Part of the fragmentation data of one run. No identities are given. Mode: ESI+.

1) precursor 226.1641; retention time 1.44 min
87.044:17 164.070:17 164.984:31 180.064:45 184.948:100 197.013:25 208.060:65 208.095:18 223.075:96

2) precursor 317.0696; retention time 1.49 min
170.081:15 187.008:5 213.024:4 219.054:17 237.064:22 243.010:5 243.034:100 299.124:4 317.070:61

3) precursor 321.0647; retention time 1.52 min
149.012:5 164.985:5 199.008:14 211.008:17 221.011:17 221.086:10 228.968:19 229.018:100 229.065:5 246.979:24 247.075:9 291.100:4

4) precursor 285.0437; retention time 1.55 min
57.070:4 152.057:100 153.061:6 154.981:9 164.985:8 180.998:5 199.008:29 211.008:59 211.055:24 211.169:5 221.011:21 229.018:85 235.075:22 247.016:10 255.034:58 265.086:35 267.098:9 285.044:37

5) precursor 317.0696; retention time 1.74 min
121.028:13 151.039:9 167.034:6 168.997:5 170.081:6 178.050:5 179.034:10 187.008:11 196.061:5 199.008:7 219.054:11 225.023:11 229.018:6 237.064:10 242.038:6 243.034:100 269.049:15 317.070:50

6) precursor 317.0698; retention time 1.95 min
121.028:5 170.081:12 179.034:5 187.007:9 219.054:10 225.024:9 237.064:11 242.038:6 243.034:100 269.049:5 299.161:6 317.071:38

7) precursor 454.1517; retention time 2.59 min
84.081:6 148.042:7 200.106:8 219.065:6 239.068:7 267.064:13 281.080:19 285.076:23 295.096:12 297.113:11 299.091:100 317.101:19 323.090:22 341.101:19 359.111:7 377.125:6

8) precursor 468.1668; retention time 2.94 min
148.043:7 233.081:6 253.085:4 281.080:11 295.096:13 299.091:27 309.111:4 311.127:7 313.106:100 331.117:13 337.106:9 355.117:8 373.127:6 391.138:7

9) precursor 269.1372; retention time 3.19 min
81.070:26 85.065:33 95.049:21 97.065:17 100.076:17 109.065:64 127.075:100 137.060:46 145.101:24 163.112:20 187.112:51 191.107:37 205.122:43 209.117:47 215.106:23 233.117:23 251.126:35 269.136:82

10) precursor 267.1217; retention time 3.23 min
69.070:18 79.054:68 81.070:74 95.049:18 97.065:64 99.044:41 107.049:63 109.065:29 125.060:69 135.044:100 151.075:20 153.055:29 161.096:25 169.086:72 185.096:24 189.091:28 203.106:27 207.101:33

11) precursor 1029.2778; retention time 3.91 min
325.074:11 343.085:25 369.064:83 387.074:100 410.090:9

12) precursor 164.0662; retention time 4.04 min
82.014:17 100.024:100 105.033:13 115.087:18 118.035:31 121.958:8 123.040:13 123.955:4 141.051:5 149.012:10

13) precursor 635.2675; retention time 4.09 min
189.102:5 206.081:31 259.107:11 261.123:100 262.131:6 263.139:26 287.102:7 289.118:6 386.207:12

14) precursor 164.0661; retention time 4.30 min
82.014:20 100.024:100 105.033:11 115.086:18 118.035:32 121.958:7 123.040:15 123.955:5 141.051:5 149.012:10

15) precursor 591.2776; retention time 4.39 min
206.081:18 259.107:4 261.123:100 263.138:19 386.207:25 450.201:4

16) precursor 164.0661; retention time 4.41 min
82.014:19 100.024:100 105.033:11 115.087:16 118.035:32 121.958:7 123.040:13 123.955:5 141.051:5 149.012:7

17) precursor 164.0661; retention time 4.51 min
82.014:18 100.024:100 105.033:10 115.087:18 118.035:32 121.958:8 123.040:14 123.955:4 141.051:5 149.012:9

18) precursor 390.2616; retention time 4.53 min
101.060:2 123.044:6 149.060:2 149.084:2 166.086:33 204.139:3 236.128:7 250.143:3 272.201:5 289.131:1 290.211:8 344.185:36 390.263:100

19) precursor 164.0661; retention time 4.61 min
82.014:18 100.024:100 105.033:11 115.087:21 118.035:39 121.958:7 123.040:13 123.955:4 141.051:6 149.012:10

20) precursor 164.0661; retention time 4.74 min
82.014:17 100.024:100 105.033:10 115.087:17 118.035:39 121.958:7 123.040:16 123.955:5 131.049:5 141.051:6 149.012:9

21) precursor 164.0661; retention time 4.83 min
82.014:17 100.024:100 105.033:10 115.087:19 118.035:40 121.958:6 123.040:15 131.049:4 141.050:7 149.012:9

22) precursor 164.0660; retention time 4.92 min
82.014:19 100.024:100 105.033:11 115.086:12 118.035:34 121.958:7 123.040:14 131.049:5 141.051:5 149.012:6

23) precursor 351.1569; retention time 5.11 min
101.060:8 269.105:12 287.116:80 305.127:100 310.132:5 328.141:5

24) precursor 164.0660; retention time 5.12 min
82.014:19 100.024:100 105.033:12 115.086:16 118.035:32 121.958:7 123.040:16 131.002:4 131.049:4 141.051:5 149.012:9

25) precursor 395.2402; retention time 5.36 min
71.049:35 83.049:81 101.060:26 119.085:26 133.101:45 147.065:21 163.060:22 175.111:38 177.127:25 189.127:100 217.122:24 231.174:40 233.191:34 235.132:21 249.184:35 277.179:23 377.232:62 395.240:57

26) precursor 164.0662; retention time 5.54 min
82.014:19 100.024:100 105.033:9 115.087:11 118.035:34 121.958:5 123.040:16 141.051:6 149.012:6

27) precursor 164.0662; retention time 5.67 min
82.014:18 100.024:100 105.033:10 115.087:14 118.035:30 121.958:5 123.040:15 141.051:6 149.012:7

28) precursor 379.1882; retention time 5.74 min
297.137:9 315.147:48 333.158:100 338.165:5 356.172:8 361.234:7

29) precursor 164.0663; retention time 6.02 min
82.014:19 100.024:100 105.033:9 115.087:15 118.035:32 121.958:5 123.040:17 141.051:6 149.012:7

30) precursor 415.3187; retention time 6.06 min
81.070:27 93.070:34 95.086:49 109.101:39 119.085:100 125.096:30 147.117:27 161.133:30 251.179:32 253.194:40 269.189:31 271.205:38 273.221:28 285.184:30 361.289:31 379.299:62 397.310:54 415.324:98

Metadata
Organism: Capra hircus
Acquired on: Q Exactive
Preparation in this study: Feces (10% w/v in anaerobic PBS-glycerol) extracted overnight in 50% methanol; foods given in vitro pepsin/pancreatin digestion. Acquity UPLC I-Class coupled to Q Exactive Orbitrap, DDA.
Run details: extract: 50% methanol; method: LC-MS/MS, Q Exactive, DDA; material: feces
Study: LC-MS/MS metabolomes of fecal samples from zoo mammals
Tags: Feces
